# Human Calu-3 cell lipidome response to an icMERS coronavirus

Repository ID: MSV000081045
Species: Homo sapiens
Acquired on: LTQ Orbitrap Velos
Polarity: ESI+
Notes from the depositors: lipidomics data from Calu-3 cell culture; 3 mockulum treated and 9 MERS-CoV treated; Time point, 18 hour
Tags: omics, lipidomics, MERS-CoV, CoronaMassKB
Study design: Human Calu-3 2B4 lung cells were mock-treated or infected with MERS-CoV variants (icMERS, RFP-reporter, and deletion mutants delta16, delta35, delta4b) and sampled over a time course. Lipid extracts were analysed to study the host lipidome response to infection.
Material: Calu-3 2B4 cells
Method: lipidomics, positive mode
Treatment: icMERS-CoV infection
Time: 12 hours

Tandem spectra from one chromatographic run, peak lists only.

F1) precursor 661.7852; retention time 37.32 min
601.209 4 / 603.658 5 / 625.341 21 / 643.937 4 / 644.771 4 / 653.336 100 / 653.984 16

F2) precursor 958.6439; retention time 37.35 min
159.081 4 / 168.217 4 / 215.144 6 / 223.052 15 / 271.204 13 / 279.114 22 / 335.177 16 / 433.154 8 / 453.122 28 / 509.186 93 / 565.248 14 / 621.311 100

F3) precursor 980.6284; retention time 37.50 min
360.414 4 / 417.440 5 / 643.414 100 / 718.769 8 / 723.641 5 / 819.770 4 / 893.677 6 / 895.657 14 / 911.239 6 / 920.678 7 / 961.694 10 / 962.758 17

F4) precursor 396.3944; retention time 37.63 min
97.104 8 / 123.135 10 / 208.262 9 / 211.189 7 / 223.032 36 / 238.907 9 / 267.206 8 / 306.325 7 / 310.777 11 / 312.032 10 / 314.671 9 / 336.268 8 / 337.321 13 / 350.363 14 / 353.288 7 / 354.312 11 / 378.349 100 / 379.444 48

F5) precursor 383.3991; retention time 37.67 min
129.031 4 / 149.049 6 / 164.060 5 / 197.127 5 / 247.273 7 / 257.261 12 / 275.299 5 / 295.326 7 / 299.290 8 / 323.181 10 / 325.366 7 / 327.379 6 / 329.305 4 / 337.412 4 / 351.423 4 / 365.442 100

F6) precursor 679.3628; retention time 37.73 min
183.963 22 / 373.144 23 / 425.190 9 / 435.482 16 / 492.361 13 / 520.409 22 / 523.483 10 / 564.671 14 / 594.257 10 / 595.160 10 / 605.496 9 / 619.557 24 / 623.378 16 / 635.365 27 / 652.437 17 / 660.675 16 / 661.488 100 / 662.557 97

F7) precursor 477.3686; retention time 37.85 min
102.127 39 / 117.094 31 / 119.055 32 / 128.953 100 / 142.990 27 / 188.229 29 / 212.892 26 / 227.131 32 / 240.940 35 / 282.884 31 / 315.677 36 / 325.760 44 / 362.698 29 / 409.222 32

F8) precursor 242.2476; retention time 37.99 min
100.052 5 / 116.144 6 / 118.018 6 / 158.126 6 / 182.809 17 / 185.148 7 / 201.245 5 / 207.146 7 / 224.239 33 / 225.167 100

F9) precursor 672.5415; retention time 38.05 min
363.244 4 / 475.432 47 / 500.538 5 / 501.586 5 / 560.485 100 / 612.703 21 / 613.554 9 / 655.504 6 / 657.565 4

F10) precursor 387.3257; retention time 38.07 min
173.083 11 / 201.106 100 / 202.176 6 / 219.120 9 / 369.348 15 / 370.374 18

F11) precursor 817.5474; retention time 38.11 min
219.206 9 / 459.358 5 / 479.410 8 / 481.356 6 / 576.320 74 / 632.367 100 / 688.524 12

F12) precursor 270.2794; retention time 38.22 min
96.120 18 / 102.073 33 / 116.135 13 / 126.120 16 / 129.038 35 / 138.163 29 / 151.009 28 / 169.122 35 / 170.223 20 / 171.032 17 / 203.089 21 / 207.046 100 / 210.197 31 / 214.159 53 / 215.103 22 / 225.163 45 / 235.241 68 / 254.269 38
